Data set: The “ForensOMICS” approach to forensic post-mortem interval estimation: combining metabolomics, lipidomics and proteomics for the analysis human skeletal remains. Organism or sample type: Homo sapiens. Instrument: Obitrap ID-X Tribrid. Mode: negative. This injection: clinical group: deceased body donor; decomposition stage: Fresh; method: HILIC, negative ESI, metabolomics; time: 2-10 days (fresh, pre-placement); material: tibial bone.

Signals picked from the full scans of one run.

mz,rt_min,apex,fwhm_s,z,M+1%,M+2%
598.3338,1.87,5.2e4,6,-,-,-
425.2379,1.87,4.7e4,8,-,-,-
740.8433,1.88,6.7e4,5,-,-,-
441.2504,1.89,2.1e5,11,-,-,-
485.2769,1.89,1.3e5,12,1,22,-
497.1396,1.89,7.6e4,8,-,-,-
620.8428,1.89,5.6e4,3,-,-,-
607.4559,1.89,5.6e4,19,-,-,-
493.3170,1.89,5.5e4,12,-,-,-
513.1146,1.89,5.1e4,5,-,-,-
484.8684,1.89,4.8e4,6,-,-,-
417.2176,1.89,4.8e4,9,-,-,-
665.1190,1.90,1.7e5,6,-,-,-
409.1438,1.90,1.6e5,7,-,-,-
429.1521,1.90,1.3e5,8,-,-,-
733.1064,1.90,1.3e5,7,1,33,-
477.1312,1.90,1.2e5,7,-,-,-
613.1055,1.90,8.7e4,7,-,-,-
801.0938,1.90,8.7e4,7,-,-,-
681.0926,1.90,8.1e4,8,-,-,-
641.3496,1.90,5.9e4,5,-,-,-
633.1146,1.90,5.6e4,6,-,-,-
635.1622,1.90,5.2e4,6,-,-,-
597.1317,1.91,2.6e5,9,-,-,-
749.0801,1.91,5.2e4,7,-,-,-
545.1183,1.92,9.9e4,8,-,-,-
621.4168,1.92,5.9e4,5,-,-,-
573.3291,1.92,5.1e4,4,-,-,-
429.2990,1.92,5.0e4,15,-,-,-
809.3300,1.92,4.5e4,3,-,-,-
657.4568,1.93,2.6e5,5,1,39,14
673.3551,1.93,2.1e5,4,1,35,-
395.2419,1.93,2.0e5,6,1,27,-
619.3682,1.93,1.4e5,6,1,32,-
528.2721,1.93,1.1e5,8,-,-,-
771.5427,1.93,1.1e5,6,1,55,-
529.3003,1.93,8.8e4,18,-,-,-
741.3430,1.93,7.1e4,5,-,-,-
491.3211,1.93,5.2e4,11,-,-,-
666.1228,1.93,4.8e4,5,-,-,-
405.2476,1.93,4.8e4,9,-,-,-
447.0621,1.94,1.4e5,7,1,38,27
625.4511,1.94,8.2e4,5,1,36,-
624.3192,1.94,7.9e4,5,-,-,-
510.2334,1.94,7.2e4,5,1,49,-
551.3568,1.94,7.2e4,9,-,-,-
589.4461,1.94,5.4e4,9,-,-,-
355.1746,1.94,5.1e4,5,-,-,-
511.0782,1.94,5.0e4,4,-,-,-
619.4024,1.94,4.9e4,8,-,-,-
410.1603,1.94,4.5e4,4,-,-,-
411.2401,1.95,2.6e5,6,1,24,-
371.0643,1.95,1.8e5,6,1,35,21
359.1858,1.95,1.3e5,11,-,-,-
631.4043,1.95,1.0e5,5,1,30,-
591.4605,1.95,7.5e4,5,1,53,-
729.4960,1.95,6.2e4,5,1,48,-
617.3886,1.95,6.1e4,9,-,-,-
646.4217,1.95,4.8e4,6,-,-,-
403.1928,1.95,4.4e4,6,-,-,-
665.3894,1.96,2.6e5,4,1,39,-
687.3710,1.96,1.4e5,4,1,32,-
445.2940,1.96,1.1e5,8,1,36,-
623.4728,1.96,6.4e4,6,1,35,-
755.3585,1.96,5.8e4,4,1,45,-
359.2059,1.96,5.0e4,6,-,-,-
633.3835,1.96,4.6e4,8,-,-,-
455.2663,1.97,1.6e5,6,1,23,-
373.2013,1.97,1.5e5,11,1,21,-
439.3523,1.98,2.3e5,6,-,-,-
389.2528,1.98,1.4e5,8,1,22,-
435.2944,1.98,9.9e4,6,1,25,-
543.3184,1.98,7.8e4,6,-,-,-
627.1214,1.98,5.3e4,6,-,-,-
423.1596,1.99,1.2e5,6,-,-,-
499.2926,1.99,1.1e5,6,1,29,-
679.1344,1.99,9.0e4,7,1,34,-
587.3440,1.99,6.1e4,5,-,-,-
501.2038,1.99,5.8e4,14,-,-,-
744.4958,1.99,4.8e4,6,-,-,-
582.3389,2.00,1.4e5,9,-,-,-
785.5585,2.00,1.1e5,7,1,63,-
645.4185,2.00,8.8e4,8,-,-,-
635.4327,2.00,7.2e4,6,1,58,-
733.5533,2.00,7.0e4,6,1,43,-
637.4482,2.00,6.8e4,6,-,-,-
559.1340,2.00,6.8e4,5,-,-,-
491.1471,2.00,6.8e4,7,-,-,-
459.1477,2.00,6.7e4,7,-,-,-
709.4701,2.00,6.3e4,4,1,50,-
397.1563,2.00,5.1e4,4,-,-,-
537.1431,2.00,5.0e4,6,-,-,-
441.1884,2.00,4.5e4,9,-,-,-
611.1472,2.01,1.6e5,7,1,28,-
701.3868,2.01,1.6e5,5,1,63,-
452.2763,2.01,1.4e5,6,-,-,-
433.2165,2.01,1.3e5,13,-,-,-
524.2488,2.01,1.1e5,7,1,35,-
521.0809,2.01,8.7e4,7,-,-,-
553.3295,2.01,7.6e4,6,-,-,-
769.3738,2.01,7.4e4,4,1,35,-
440.3556,2.01,7.2e4,6,-,-,-
469.1558,2.01,6.7e4,7,-,-,-
659.4276,2.01,6.5e4,5,-,-,-
751.5741,2.01,6.1e4,7,1,56,-
437.1654,2.01,5.5e4,5,-,-,-
522.0809,2.01,5.5e4,4,-,-,-
497.0259,2.01,5.4e4,8,-,-,-
414.2566,2.01,5.3e4,8,-,-,-
743.5138,2.01,5.0e4,4,-,-,-
357.1852,2.01,4.9e4,5,-,-,-
417.2086,2.02,2.2e5,7,1,30,-
527.3569,2.02,1.3e5,13,-,-,-
637.4881,2.02,1.2e5,9,1,40,-
724.4691,2.02,8.3e4,9,-,-,-
585.0970,2.02,7.9e4,6,1,57,36
485.0670,2.02,6.5e4,5,-,-,-
424.1759,2.02,6.5e4,5,-,-,-
747.1223,2.02,5.3e4,8,-,-,-
584.4332,2.02,5.3e4,4,-,-,-
707.4537,2.02,5.1e4,4,-,-,-
355.1877,2.03,1.2e5,7,-,-,-
638.3349,2.03,7.0e4,6,-,-,-
388.2511,2.03,5.8e4,4,-,-,-
509.0988,2.03,4.5e4,7,-,-,-
444.3032,2.03,4.4e4,7,-,-,-
478.2920,2.04,1.2e5,7,1,34,-
651.5034,2.04,1.2e5,11,-,-,-
593.4763,2.04,9.1e4,11,-,-,-
749.4818,2.04,8.5e4,10,1,64,-
510.9826,2.04,7.2e4,6,-,-,-
595.4917,2.04,6.3e4,12,1,43,-
875.2257,2.04,5.1e4,4,-,-,-
405.2399,2.04,4.9e4,14,-,-,-
413.2526,2.05,2.1e5,7,-,-,-
723.4663,2.05,1.6e5,19,-,-,-
382.2484,2.05,1.0e5,5,-,-,-
909.2104,2.05,8.8e4,4,1,34,-
445.0827,2.05,5.0e4,6,-,-,-
608.3542,2.05,5.0e4,7,-,-,-
603.0087,2.05,4.4e4,6,-,-,-
425.2558,2.06,2.4e5,6,1,24,19
596.9988,2.07,2.7e5,6,1,19,-
469.2821,2.07,1.8e5,5,1,23,-
524.9981,2.07,1.6e5,5,-,-,-
480.2738,2.07,1.1e5,8,1,31,-
631.9996,2.07,1.0e5,7,-,-,-
701.4816,2.07,1.0e5,7,-,-,-
889.2410,2.07,6.4e4,5,-,-,-
597.3022,2.07,5.7e4,7,1,44,-
494.2869,2.07,5.7e4,10,-,-,-
387.2151,2.08,9.9e4,23,-,-,-
741.4762,2.08,8.9e4,17,-,-,-
446.3468,2.08,8.1e4,8,1,45,-
728.9868,2.08,6.4e4,5,-,-,-
682.9968,2.08,6.4e4,5,-,-,-
865.2377,2.08,5.5e4,4,-,-,-
652.5068,2.08,5.4e4,8,-,-,-
771.5300,2.08,5.4e4,5,1,65,-
867.2526,2.08,5.3e4,6,-,-,-
891.2212,2.08,5.2e4,4,-,-,-
565.3723,2.08,4.7e4,12,-,-,-
658.3312,2.08,4.5e4,6,-,-,-
604.9808,2.08,4.4e4,6,-,-,-
919.6396,2.08,4.4e4,3,-,-,-
389.1961,2.09,1.9e5,4,1,26,-
441.2837,2.09,1.5e5,7,1,33,-
506.2869,2.09,1.5e5,5,1,38,-
627.5002,2.09,1.3e5,16,1,51,-
431.3147,2.09,1.1e5,7,1,39,-
463.3412,2.09,1.1e5,5,1,37,-
653.4829,2.09,9.7e4,4,1,55,-
1066.9925,2.09,9.7e4,4,-,-,-
743.6015,2.09,9.6e4,14,-,-,-
697.4503,2.09,8.0e4,17,-,-,-
557.3332,2.09,7.8e4,5,-,-,-
355.2837,2.09,7.6e4,13,-,-,-
483.2712,2.09,7.5e4,5,-,-,-
805.5509,2.09,7.4e4,6,1,54,-
579.0082,2.09,7.2e4,4,-,-,-
603.5002,2.09,6.7e4,6,1,39,-
701.5548,2.09,6.4e4,12,1,69,-
738.4847,2.09,5.8e4,11,-,-,-
699.5394,2.09,5.6e4,12,1,64,-
457.2776,2.09,5.4e4,10,-,-,-
601.4848,2.09,5.0e4,9,-,-,-
765.5882,2.09,4.8e4,10,1,73,-
739.4606,2.09,4.8e4,20,-,-,-
601.3597,2.09,4.4e4,6,-,-,-
509.2866,2.10,1.1e5,4,1,24,-
482.2925,2.10,1.1e5,9,-,-,-
569.3670,2.10,9.2e4,13,1,52,-
457.1834,2.10,7.9e4,5,-,-,-
520.3024,2.10,7.0e4,5,-,-,-
741.5866,2.10,6.3e4,19,-,-,-
453.2820,2.10,5.6e4,8,-,-,-
405.2255,2.10,5.1e4,5,-,-,-
767.4919,2.10,5.1e4,27,-,-,-
368.2789,2.10,4.8e4,5,-,-,-
845.5704,2.10,4.7e4,4,-,-,-
642.0038,2.11,1.4e5,5,-,-,-
639.4088,2.11,6.1e4,17,-,-,-
629.5156,2.12,2.2e5,13,1,47,-
407.2554,2.12,1.3e5,7,1,22,27
737.4818,2.12,1.0e5,16,-,-,-
744.6051,2.12,5.0e4,16,-,-,-
423.2502,2.12,4.5e4,6,-,-,-
664.4170,2.13,1.1e5,8,-,-,-
596.3799,2.13,8.0e4,8,-,-,-
653.4246,2.13,7.0e4,18,1,51,-
483.2954,2.13,4.4e4,14,-,-,-
395.2612,2.14,1.6e5,8,1,30,-
360.3104,2.15,9.5e4,5,-,-,-
369.2630,2.15,6.0e4,8,-,-,-
594.3639,2.15,5.0e4,11,-,-,-
477.3202,2.15,4.4e4,11,-,-,-
553.3724,2.16,2.6e5,11,1,42,-
667.4403,2.16,2.2e5,18,1,44,-
391.2238,2.16,2.1e5,5,1,24,-
559.3829,2.16,1.0e5,8,1,36,-
439.3045,2.16,9.4e4,8,1,30,-
467.2997,2.16,8.7e4,8,-,-,-
665.4227,2.16,6.6e4,11,-,-,-
543.3517,2.16,5.8e4,11,-,-,-
665.0063,2.17,2.4e5,6,1,18,-
588.3287,2.17,2.0e5,7,1,34,-
595.3830,2.17,5.9e4,13,-,-,-
545.3672,2.17,5.6e4,8,-,-,-
415.3160,2.18,2.6e5,5,1,30,-
616.9849,2.18,2.1e5,7,1,15,-
529.3726,2.18,2.0e5,11,-,-,-
373.0435,2.18,1.7e5,7,1,31,21
571.3829,2.18,1.5e5,10,1,37,-
662.9906,2.18,1.3e5,6,1,21,-
585.3985,2.18,1.2e5,10,1,44,-
417.2395,2.18,1.2e5,5,1,30,-
613.3931,2.18,9.8e4,11,1,48,-
659.1154,2.18,9.6e4,5,1,49,44
606.3001,2.18,9.3e4,6,1,29,-
378.9166,2.18,8.2e4,20,-,-,-
649.0113,2.18,6.8e4,6,-,-,-
583.3826,2.18,6.5e4,8,1,36,-
449.3240,2.18,6.3e4,8,-,-,-
352.2842,2.18,6.2e4,5,-,-,-
742.4761,2.18,5.9e4,17,-,-,-
715.4552,2.18,5.5e4,11,1,57,-
674.2876,2.18,5.1e4,6,-,-,-
702.4842,2.18,4.7e4,7,-,-,-
455.2483,2.19,6.6e4,24,-,-,-
583.1174,2.19,5.3e4,5,1,61,-
419.0488,2.20,2.6e5,7,1,29,-
597.3985,2.20,1.5e5,10,1,39,-
515.3567,2.20,6.9e4,10,1,38,-
416.3361,2.20,5.5e4,7,-,-,-
500.2764,2.21,2.1e5,7,1,31,-
745.5065,2.21,8.4e4,18,1,74,-
559.3443,2.21,7.9e4,29,-,-,-
393.2474,2.21,5.9e4,7,-,-,-
573.3979,2.21,4.9e4,6,-,-,-
447.3098,2.22,1.2e5,6,1,33,-
542.3759,2.22,1.0e5,9,-,-,-
627.4090,2.22,9.9e4,11,1,56,-
375.1646,2.22,5.8e4,5,-,-,-
751.4972,2.23,1.4e5,14,1,57,-
743.4916,2.23,1.1e5,24,-,-,-
721.4510,2.23,5.0e4,14,1,69,-
421.0464,2.23,4.8e4,8,-,-,-
465.3203,2.24,2.5e5,8,1,31,-
711.4661,2.24,2.1e5,17,1,41,-
632.3160,2.24,1.2e5,6,-,-,-
395.2421,2.24,1.0e5,4,-,-,-
599.4135,2.24,9.4e4,9,1,34,-
421.2969,2.24,8.9e4,27,-,-,-
685.4506,2.24,8.4e4,17,1,55,-
445.2583,2.24,8.3e4,21,-,-,-
744.4906,2.24,8.2e4,11,-,-,-
385.2942,2.24,5.5e4,5,-,-,-
717.4680,2.24,5.0e4,11,1,70,-
839.5472,2.24,5.0e4,25,1,61,-
354.2996,2.24,4.8e4,7,-,-,-
769.5080,2.24,4.5e4,24,-,-,-
411.3097,2.25,2.6e5,7,1,25,-
715.0028,2.25,2.5e5,5,1,19,-
727.4969,2.25,2.5e5,17,1,47,-
730.9978,2.25,2.3e5,7,1,22,-
473.3075,2.25,2.3e5,8,1,27,-
429.2838,2.25,2.0e5,7,1,30,-
357.2993,2.25,1.7e5,9,1,33,-
476.2763,2.25,1.5e5,7,1,34,-
693.4552,2.25,1.1e5,24,-,-,-
719.4744,2.25,8.0e4,11,-,-,-
666.9819,2.25,7.8e4,7,-,-,-
747.4679,2.25,6.7e4,10,-,-,-
409.2607,2.25,5.9e4,6,-,-,-
378.2990,2.25,5.3e4,8,-,-,-
407.2402,2.25,5.2e4,5,-,-,-
609.4708,2.25,4.8e4,20,-,-,-
402.2994,2.25,4.7e4,5,-,-,-
430.3518,2.26,1.9e5,14,1,27,-
543.3877,2.26,1.1e5,7,1,47,-
495.3306,2.26,1.1e5,14,1,47,-
409.2762,2.26,7.0e4,7,-,-,-
587.3781,2.26,6.6e4,9,-,-,-
514.8911,2.26,5.8e4,15,-,-,-
526.3130,2.27,2.1e5,6,1,30,-
455.2994,2.28,2.6e5,5,1,31,-
641.4246,2.28,2.2e5,7,-,-,-
569.4032,2.28,2.0e5,7,1,45,-
694.4585,2.28,7.3e4,12,-,-,-
550.3489,2.28,5.7e4,6,-,-,-
713.4789,2.29,8.8e4,27,-,-,-
636.3855,2.29,6.4e4,8,1,61,-
368.2455,2.29,5.0e4,20,-,-,-
428.3149,2.30,1.4e5,5,1,31,-
513.3413,2.30,9.2e4,8,-,-,-
871.6102,2.30,8.5e4,7,-,-,-
380.3150,2.30,8.5e4,6,-,-,-
590.3440,2.30,7.4e4,7,-,-,-
659.5628,2.30,6.9e4,4,-,-,-
705.4552,2.30,6.4e4,24,-,-,-
884.6144,2.30,6.3e4,20,-,-,-
867.5783,2.30,6.2e4,12,1,59,-
855.5785,2.30,6.0e4,15,-,-,-
841.5627,2.30,5.7e4,9,-,-,-
773.4448,2.30,5.6e4,5,-,-,-
729.4606,2.30,5.1e4,11,-,-,-
765.5122,2.30,4.9e4,37,-,-,-
908.6153,2.30,4.5e4,16,-,-,-
509.3308,2.30,4.5e4,3,-,-,-
437.3252,2.31,2.3e5,7,1,30,-
881.5953,2.31,1.1e5,12,1,46,-
552.3284,2.31,9.7e4,6,-,-,-
576.3648,2.31,9.7e4,5,1,51,-
863.5847,2.31,9.6e4,18,-,-,-
642.4278,2.31,9.3e4,7,-,-,-
353.2680,2.31,6.3e4,5,-,-,-
898.6307,2.31,6.2e4,4,-,-,-
453.3198,2.31,5.8e4,9,-,-,-
745.6173,2.31,4.6e4,4,-,-,-
707.4711,2.33,2.5e5,16,1,45,-
865.6004,2.33,2.2e5,10,1,53,-
522.3181,2.33,2.0e5,6,1,37,-
739.4968,2.33,1.2e5,16,-,-,-
631.5314,2.33,9.1e4,6,1,57,-
432.3674,2.33,9.0e4,9,-,-,-
907.6110,2.33,6.3e4,14,-,-,-
665.3526,2.33,5.7e4,9,-,-,-
892.6194,2.34,8.5e4,9,-,-,-
734.4900,2.34,6.7e4,12,-,-,-
659.5053,2.34,6.1e4,5,-,-,-
677.4225,2.34,4.8e4,5,-,-,-
585.3252,2.34,4.7e4,7,-,-,-
553.3320,2.34,4.6e4,6,-,-,-
511.3022,2.35,8.7e4,6,-,-,-
484.3081,2.35,7.5e4,6,-,-,-
773.5925,2.35,4.5e4,4,-,-,-
507.1194,2.36,7.0e4,5,-,-,-
809.5379,2.36,4.5e4,18,-,-,-
891.6161,2.37,1.5e5,9,-,-,-
733.4871,2.37,1.4e5,9,-,-,-
441.3202,2.37,1.3e5,8,-,-,-
883.6104,2.37,1.1e5,16,-,-,-
368.3152,2.37,7.2e4,6,-,-,-
510.3500,2.37,6.5e4,6,-,-,-
780.9946,2.37,4.9e4,9,-,-,-
614.4333,2.37,4.6e4,6,-,-,-
543.3148,2.37,4.5e4,7,-,-,-
450.2608,2.38,1.5e5,5,1,30,-
444.3313,2.38,1.4e5,5,1,29,-
509.3471,2.38,1.2e5,10,-,-,-
455.3359,2.38,7.5e4,6,-,-,-
869.5951,2.38,7.3e4,14,-,-,-
722.4893,2.38,6.6e4,17,-,-,-
880.2640,2.38,6.0e4,4,-,-,-
414.3206,2.38,5.9e4,7,-,-,-
451.3144,2.38,5.6e4,8,-,-,-
1049.0024,2.38,5.3e4,5,-,-,-
744.2903,2.39,2.5e5,8,1,40,-
457.3151,2.39,1.7e5,7,1,33,-
812.2772,2.39,1.1e5,8,1,36,-
691.4379,2.39,1.0e5,5,-,-,-
806.2598,2.39,6.5e4,7,-,-,-
897.6273,2.39,6.2e4,15,-,-,-
750.2469,2.39,5.3e4,10,-,-,-
997.6773,2.39,4.7e4,11,-,-,-
535.3842,2.39,4.6e4,7,-,-,-
853.6008,2.40,2.2e5,11,1,68,-
653.4032,2.40,1.8e5,5,1,41,-
582.4069,2.40,1.5e5,11,-,-,-
841.6008,2.40,1.4e5,7,1,45,-
691.3958,2.40,9.5e4,8,1,50,34
640.4482,2.40,7.4e4,6,-,-,-
840.5890,2.40,6.4e4,6,-,-,-
873.6056,2.40,6.1e4,10,-,-,-
495.3079,2.40,6.0e4,4,-,-,-
624.2896,2.40,5.5e4,5,-,-,-
551.3544,2.40,5.3e4,5,-,-,-
666.2746,2.40,5.1e4,9,-,-,-
797.5382,2.40,5.0e4,22,1,57,-
717.4541,2.40,5.0e4,9,-,-,-
